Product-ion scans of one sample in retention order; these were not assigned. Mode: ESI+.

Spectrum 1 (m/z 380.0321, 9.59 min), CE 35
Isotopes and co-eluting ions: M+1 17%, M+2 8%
311.952 100

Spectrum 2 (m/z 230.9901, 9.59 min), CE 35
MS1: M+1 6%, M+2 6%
120.981 32
129.887 29
143.176 26
149.134 38
171.169 21
173.172 25
185.181 62
203.220 21
213.079 100

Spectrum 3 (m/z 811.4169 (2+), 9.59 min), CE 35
665.941 6
666.550 10
680.286 49
681.087 10
722.767 10
723.487 6
736.468 23
737.076 100
788.369 15
789.124 8
793.662 8
802.162 5
1065.567 5
1066.487 9
1164.523 9
1165.516 15
1166.521 6
1222.479 8

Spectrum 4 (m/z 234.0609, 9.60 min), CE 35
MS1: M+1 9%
95.080 5
105.103 8
134.162 4
136.963 3
150.165 3
170.100 4
172.082 4
175.870 4
188.157 22
189.774 23
198.126 43
205.965 8
215.928 100
216.996 21
225.278 5

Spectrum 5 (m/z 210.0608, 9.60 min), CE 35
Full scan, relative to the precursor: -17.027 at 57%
174.955 5
192.945 100

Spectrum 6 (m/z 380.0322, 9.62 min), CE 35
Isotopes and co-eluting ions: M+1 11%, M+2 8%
311.979 100

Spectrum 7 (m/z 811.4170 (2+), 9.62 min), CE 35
666.555 14
680.268 45
680.991 15
722.984 17
727.963 8
736.766 100
737.437 33
788.555 29
793.309 4
793.956 8
802.059 5
994.448 3
1065.395 5
1066.461 8
1164.517 8
1165.540 20
1166.630 5
1222.636 8

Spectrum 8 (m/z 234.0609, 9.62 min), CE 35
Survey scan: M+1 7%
102.000 4
107.041 5
109.070 6
125.150 4
147.156 5
159.889 5
188.089 19
190.108 27
191.225 5
192.033 26
193.063 15
198.084 31
206.158 13
211.119 7
216.077 100
217.093 13

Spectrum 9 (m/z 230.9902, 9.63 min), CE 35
69.986 4
109.014 7
115.000 8
124.070 16
127.096 21
130.977 7
169.137 10
175.036 13
185.054 17
187.087 84
188.196 8
199.237 8
203.228 18
207.934 10
213.143 100
213.993 11
215.272 13
216.262 4

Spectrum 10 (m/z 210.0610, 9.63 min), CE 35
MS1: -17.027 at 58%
175.000 6
192.898 100

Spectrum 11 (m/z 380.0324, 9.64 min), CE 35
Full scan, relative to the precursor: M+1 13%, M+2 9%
311.933 100

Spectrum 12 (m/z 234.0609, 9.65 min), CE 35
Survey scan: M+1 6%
114.068 3
148.001 4
161.088 4
169.154 6
172.045 9
188.149 22
188.902 4
189.999 16
192.150 4
192.987 7
198.140 19
206.009 16
211.142 5
216.108 100
217.146 11

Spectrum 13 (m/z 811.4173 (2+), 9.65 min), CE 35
666.187 17
667.046 5
680.240 51
680.995 21
722.833 15
723.577 5
728.161 7
736.775 100
737.558 39
788.535 21
793.649 12
802.050 7
1065.453 5
1066.461 11
1164.760 11
1165.582 20
1166.519 6
1222.353 9

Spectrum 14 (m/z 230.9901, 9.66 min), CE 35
114.070 29
129.062 5
156.163 13
158.918 7
171.011 17
172.988 6
174.158 3
185.203 47
198.983 9
201.126 4
203.124 22
212.995 100
213.976 24

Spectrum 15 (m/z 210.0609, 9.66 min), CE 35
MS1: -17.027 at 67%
175.017 5
192.930 100

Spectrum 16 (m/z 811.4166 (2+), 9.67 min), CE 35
666.151 14
680.309 61
681.350 4
722.788 14
723.678 4
736.772 100
737.471 30
788.536 28
793.646 11
802.154 5
995.503 6
1065.484 4
1066.523 6
1164.525 8
1165.537 22
1166.523 7
1221.741 4
1222.666 6

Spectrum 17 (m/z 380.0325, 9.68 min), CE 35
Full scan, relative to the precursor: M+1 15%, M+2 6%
311.965 100

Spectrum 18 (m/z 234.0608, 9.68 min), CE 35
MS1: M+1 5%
94.066 5
116.132 7
149.057 5
159.078 5
162.189 8
172.107 18
173.050 4
175.214 7
188.134 28
190.080 47
192.189 20
193.004 40
197.996 34
202.246 9
204.969 5
206.080 14
216.093 100
217.228 21

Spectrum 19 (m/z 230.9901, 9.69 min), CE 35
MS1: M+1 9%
85.996 12
147.086 14
148.121 4
157.100 26
171.084 17
184.998 23
187.201 20
190.109 9
199.176 6
204.211 4
210.885 10
212.156 8
213.163 100
214.132 35

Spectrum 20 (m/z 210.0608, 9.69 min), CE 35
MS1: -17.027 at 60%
175.092 5
192.945 100

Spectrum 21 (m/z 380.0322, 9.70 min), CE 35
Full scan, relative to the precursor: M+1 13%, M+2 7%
311.931 100

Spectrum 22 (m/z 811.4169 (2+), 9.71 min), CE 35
666.268 14
666.964 5
680.418 59
722.963 15
728.361 5
736.464 17
737.067 100
788.444 17
793.634 8
802.146 3
1065.432 4
1066.442 6
1164.743 7
1165.499 13
1166.531 6
1222.592 7

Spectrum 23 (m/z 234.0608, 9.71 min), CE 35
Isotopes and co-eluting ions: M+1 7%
137.083 9
147.976 4
151.039 4
164.173 23
168.198 7
172.843 4
181.222 5
188.104 39
190.018 72
193.115 22
198.028 53
206.162 33
211.244 9
216.019 100
217.137 12

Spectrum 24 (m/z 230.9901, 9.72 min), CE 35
129.111 15
133.154 30
150.965 30
168.897 32
170.144 50
171.153 38
173.147 25
183.876 15
185.180 29
187.079 92
190.046 6
198.830 20
203.197 68
214.225 100

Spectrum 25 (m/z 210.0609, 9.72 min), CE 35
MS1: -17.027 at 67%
175.068 6
192.889 100

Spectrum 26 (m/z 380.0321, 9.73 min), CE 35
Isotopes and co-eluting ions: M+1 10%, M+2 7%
311.907 100

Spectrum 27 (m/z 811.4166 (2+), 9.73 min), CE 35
666.221 13
679.904 13
680.601 48
722.974 16
728.060 5
736.325 10
736.991 100
738.047 4
788.479 18
793.641 9
802.054 4
995.407 3
1065.438 3
1066.453 8
1164.480 8
1165.469 16
1166.605 5
1222.580 6

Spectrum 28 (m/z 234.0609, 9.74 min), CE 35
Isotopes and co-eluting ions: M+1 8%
103.970 4
146.832 14
148.153 5
162.101 10
172.034 12
177.090 12
178.164 9
188.120 34
188.865 5
190.076 49
191.183 5
193.085 31
198.090 16
204.144 8
206.182 34
216.058 100
216.988 16
225.028 16

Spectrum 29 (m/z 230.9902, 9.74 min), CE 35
97.059 29
130.024 30
143.040 5
148.021 4
172.906 6
183.892 19
186.823 15
190.063 13
193.004 9
195.187 27
202.113 5
203.157 8
213.105 100
214.232 44
216.083 31

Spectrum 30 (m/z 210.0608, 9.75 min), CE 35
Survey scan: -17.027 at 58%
175.024 6
192.967 100

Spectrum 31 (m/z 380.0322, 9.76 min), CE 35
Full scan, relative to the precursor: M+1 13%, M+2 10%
311.907 100

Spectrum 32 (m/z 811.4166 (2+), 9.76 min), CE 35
666.346 10
680.258 44
680.967 15
722.977 13
728.114 6
736.985 100
738.017 5
788.329 13
788.989 9
793.794 11
801.927 4
1066.458 7
1164.480 8
1165.500 14
1166.498 5
1222.499 8

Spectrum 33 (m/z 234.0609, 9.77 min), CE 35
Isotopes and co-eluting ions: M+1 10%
138.002 3
172.079 4
188.011 23
189.949 18
192.021 5
193.012 13
197.778 11
205.006 3
206.089 24
207.004 7
211.094 13
215.977 100

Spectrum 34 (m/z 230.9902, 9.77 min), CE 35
121.093 49
141.003 12
145.083 10
161.032 41
173.997 23
185.969 72
186.976 17
189.236 47
190.007 9
199.107 81
201.111 26
203.152 74
213.037 100

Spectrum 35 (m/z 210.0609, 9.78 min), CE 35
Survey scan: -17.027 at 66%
174.977 6
192.931 100

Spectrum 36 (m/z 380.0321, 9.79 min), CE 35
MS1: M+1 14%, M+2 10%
311.933 100

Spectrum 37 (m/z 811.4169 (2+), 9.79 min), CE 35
666.204 12
680.242 42
680.976 11
722.805 9
723.622 4
728.154 4
736.911 100
737.928 4
788.591 17
793.575 6
1065.446 4
1066.480 7
1164.549 5
1165.544 13
1166.537 5
1222.488 7

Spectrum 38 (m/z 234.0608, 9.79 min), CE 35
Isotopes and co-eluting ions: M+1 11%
71.926 10
107.136 7
133.111 16
143.860 6
151.047 12
165.072 9
166.065 7
168.202 6
171.978 16
174.189 10
188.193 26
190.013 45
192.068 7
193.058 27
198.072 22
206.097 45
216.063 100
225.276 10

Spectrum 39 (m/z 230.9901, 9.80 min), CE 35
104.962 5
129.171 4
138.910 5
140.960 11
143.145 39
144.908 15
149.169 16
173.199 18
186.924 48
189.132 40
202.159 18
203.056 31
213.201 100
214.094 38
216.201 9

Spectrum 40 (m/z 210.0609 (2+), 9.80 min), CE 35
175.017 6
192.948 100

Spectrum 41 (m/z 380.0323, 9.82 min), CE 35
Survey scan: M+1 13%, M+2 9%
311.928 100

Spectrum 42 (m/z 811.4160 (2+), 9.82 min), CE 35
666.221 13
667.015 5
679.937 13
680.540 48
723.108 15
736.776 100
737.544 32
788.377 17
789.097 6
793.612 11
794.411 4
995.520 4
1065.455 4
1066.427 8
1164.515 9
1165.487 20
1166.460 6
1222.547 9

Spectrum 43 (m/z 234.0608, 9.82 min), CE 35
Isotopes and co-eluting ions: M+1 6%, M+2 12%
83.909 9
103.044 6
104.120 6
156.204 5
159.164 4
169.200 5
172.062 15
178.057 9
188.149 28
189.864 50
192.220 14
193.030 18
198.022 51
206.030 32
215.198 5
216.168 100
217.047 23
225.789 7

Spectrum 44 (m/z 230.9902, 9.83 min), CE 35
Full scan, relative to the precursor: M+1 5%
102.061 8
130.048 6
145.127 7
147.156 14
148.085 5
156.022 7
173.071 7
175.046 10
185.073 19
186.915 25
190.022 19
194.993 18
199.142 9
203.122 26
212.996 100
214.204 15
215.034 7
222.847 18

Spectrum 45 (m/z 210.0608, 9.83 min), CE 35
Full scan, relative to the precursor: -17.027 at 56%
175.082 6
192.947 100

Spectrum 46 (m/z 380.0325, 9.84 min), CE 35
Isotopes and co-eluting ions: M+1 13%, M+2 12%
311.924 100

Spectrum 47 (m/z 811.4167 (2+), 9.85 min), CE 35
666.219 15
666.925 4
680.229 44
680.917 21
722.836 9
728.456 4
736.779 100
737.455 35
788.705 21
793.757 9
802.206 5
1065.463 4
1066.442 7
1164.503 9
1165.469 21
1166.451 8
1221.552 4
1222.518 8

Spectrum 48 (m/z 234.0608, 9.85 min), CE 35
116.091 10
133.017 5
134.132 19
146.021 4
149.186 9
160.083 10
162.066 5
171.905 18
188.014 20
189.823 46
192.189 12
193.198 12
198.199 47
205.062 4
206.196 16
215.127 8
216.141 100
218.937 5

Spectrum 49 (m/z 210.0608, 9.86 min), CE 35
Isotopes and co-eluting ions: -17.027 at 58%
174.986 6
192.894 100

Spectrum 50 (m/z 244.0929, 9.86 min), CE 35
112.071 100

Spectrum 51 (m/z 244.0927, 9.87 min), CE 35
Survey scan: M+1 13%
112.069 100

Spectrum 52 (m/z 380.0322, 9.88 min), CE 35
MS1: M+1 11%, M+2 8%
311.955 100

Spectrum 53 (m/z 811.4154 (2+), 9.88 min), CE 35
666.213 11
679.795 7
680.480 44
723.008 13
736.352 13
737.010 100
788.477 22
793.724 8
995.511 3
1065.515 4
1066.514 5
1164.490 7
1165.495 17
1166.457 5
1221.603 3
1222.589 6

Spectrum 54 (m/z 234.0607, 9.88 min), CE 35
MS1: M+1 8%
72.082 6
116.064 4
119.094 4
132.077 8
171.993 4
178.050 4
188.172 15
189.936 42
191.162 3
191.984 3
193.044 14
198.134 32
198.980 5
201.874 5
206.074 18
216.039 100
217.112 4

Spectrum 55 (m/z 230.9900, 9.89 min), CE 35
114.128 19
123.075 24
127.131 35
127.865 22
154.836 23
161.171 45
170.795 16
172.996 20
185.090 43
187.132 37
189.109 40
195.132 19
199.051 29
201.247 16
203.026 53
208.117 29
212.113 47
213.059 100

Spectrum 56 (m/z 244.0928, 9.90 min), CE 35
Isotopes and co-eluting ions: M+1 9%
112.071 100

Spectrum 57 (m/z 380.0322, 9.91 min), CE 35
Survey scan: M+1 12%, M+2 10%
311.954 100

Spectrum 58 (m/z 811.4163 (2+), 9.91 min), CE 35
666.180 14
680.299 54
681.555 4
722.755 10
723.388 4
727.784 4
736.296 24
737.024 100
788.321 18
788.990 5
793.275 5
793.989 6
1065.387 4
1066.404 5
1164.519 10
1165.549 16
1166.540 5
1222.493 7

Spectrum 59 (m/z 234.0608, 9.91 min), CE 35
108.950 4
163.157 7
171.997 4
188.097 6
189.896 18
192.936 9
198.226 8
202.218 5
204.227 4
211.181 7
216.027 100
217.067 12
225.190 11
225.938 3

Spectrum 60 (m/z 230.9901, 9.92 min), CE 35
143.093 14
157.104 26
159.137 8
167.169 8
175.084 44
185.113 42
186.075 19
187.145 14
189.048 9
189.942 15
194.154 19
195.216 16
210.191 8
212.263 36
213.077 100
214.076 34
221.139 37
221.884 80

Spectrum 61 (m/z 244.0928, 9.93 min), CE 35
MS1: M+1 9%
112.096 100

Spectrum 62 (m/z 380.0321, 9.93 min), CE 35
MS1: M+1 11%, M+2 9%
311.939 100

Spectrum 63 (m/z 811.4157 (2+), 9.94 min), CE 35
666.394 19
680.314 53
681.046 15
722.964 21
727.989 5
736.788 100
737.475 33
788.459 21
793.561 12
802.095 4
995.506 4
1065.353 6
1066.437 9
1164.530 10
1165.498 18
1166.500 6
1221.525 4
1222.564 8

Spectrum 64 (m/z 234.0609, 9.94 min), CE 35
128.116 4
187.958 6
190.064 5
193.073 5
198.099 8
199.043 5
206.084 6
216.096 100
217.185 7
228.260 3

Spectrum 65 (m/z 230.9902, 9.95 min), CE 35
141.014 7
147.068 19
155.075 14
168.139 8
168.956 6
184.095 12
184.975 42
186.197 6
187.118 27
195.236 13
196.072 14
198.979 8
203.088 22
213.057 100
214.157 27
217.000 6
221.049 33
221.867 30

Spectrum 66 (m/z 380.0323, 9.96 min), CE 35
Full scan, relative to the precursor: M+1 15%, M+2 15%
311.975 100

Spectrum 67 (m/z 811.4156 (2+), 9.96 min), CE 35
308.248 3
666.538 13
680.187 44
680.941 18
723.037 12
727.930 4
736.760 100
737.494 37
788.306 17
789.047 9
793.720 11
1065.403 5
1066.485 9
1164.570 10
1165.485 18
1166.419 10
1221.606 4
1222.546 8

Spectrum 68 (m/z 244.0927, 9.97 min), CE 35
112.147 100
155.120 3
169.172 8
196.164 4
198.135 4
201.971 22
203.059 4
208.194 4
209.228 4
211.848 6
216.017 5
226.083 16
227.057 3
234.875 9
235.794 5

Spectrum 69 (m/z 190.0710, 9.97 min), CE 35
130.043 6
134.161 3
144.178 16
154.125 4
172.098 100
173.011 4
177.152 3
181.785 3

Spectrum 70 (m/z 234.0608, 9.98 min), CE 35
104.130 7
105.098 6
136.080 6
172.105 3
179.899 3
188.079 28
189.232 5
190.020 4
192.222 3
198.072 7
206.088 5
216.082 100
217.095 13
225.059 23
225.788 4
228.103 6

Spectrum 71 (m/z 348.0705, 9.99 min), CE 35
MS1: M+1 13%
119.120 4
136.105 100

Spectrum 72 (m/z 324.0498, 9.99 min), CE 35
112.083 100
208.179 4
268.260 32

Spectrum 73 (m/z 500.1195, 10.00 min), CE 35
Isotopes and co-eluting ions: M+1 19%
282.165 12
308.145 100
332.813 19
336.379 20
338.065 15
353.184 10
365.054 16
370.922 33
377.390 12
419.860 15
443.448 12
456.122 20
464.205 10
478.881 18
482.143 99
483.360 21
491.448 27
492.265 10

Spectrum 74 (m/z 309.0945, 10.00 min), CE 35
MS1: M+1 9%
162.061 24
163.068 20
179.082 74
180.063 100
233.115 6
234.098 22
291.134 10

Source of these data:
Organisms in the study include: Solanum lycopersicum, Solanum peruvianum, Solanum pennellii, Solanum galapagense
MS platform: LTQ-FT (Thermo Fisher Scientific)
Run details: tissue: fruit; cultivar: LA0716; organism: Solanum pennellii
Dataset: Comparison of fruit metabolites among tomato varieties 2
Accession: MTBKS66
